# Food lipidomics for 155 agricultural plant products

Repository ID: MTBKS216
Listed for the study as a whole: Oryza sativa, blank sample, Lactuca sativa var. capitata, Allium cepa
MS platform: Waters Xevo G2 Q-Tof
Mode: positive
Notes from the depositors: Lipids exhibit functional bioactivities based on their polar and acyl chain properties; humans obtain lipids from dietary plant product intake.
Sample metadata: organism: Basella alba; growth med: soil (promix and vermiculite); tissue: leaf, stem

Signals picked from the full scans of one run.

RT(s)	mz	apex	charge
730	436.346	3.3e2	-
730	125.109	7.4e2	-
730	190.964	6.3e2	-
730	892.521	4.7e2	-
731	129.103	4.4e2	-
731	871.573	3.8e2	-
731	712.492	3.5e2	-
731	536.443	3.4e2	-
731	301.214	3.3e2	-
731	716.526	9.0e2	-
731	207.158	3.7e2	-
731	892.536	3.3e2	-
731	279.160	5.0e2	-
731	301.220	4.7e2	-
731	158.152	3.9e2	-
731	151.127	3.7e2	-
732	690.505	8.6e2	-
732	128.111	7.5e2	-
732	167.034	3.6e2	-
732	149.023	1.0e3	-
732	155.119	7.4e2	-
732	137.108	3.9e2	-
732	167.039	4.4e2	-
733	338.354	4.0e2	-
733	427.377	5.0e2	-
733	199.172	4.8e2	-
733	279.155	4.4e2	-
733	894.543	3.5e2	-
733	758.564	4.4e2	-
734	171.149	7.2e2	-
734	219.178	3.2e2	-
734	392.289	6.4e2	-
735	207.160	5.4e2	-
735	183.152	7.0e2	-
735	713.497	3.5e2	-
736	714.490	4.9e2	-
736	155.116	6.9e2	-
736	171.147	4.6e2	-
736	718.527	3.8e2	-
736	893.509	3.3e2	-
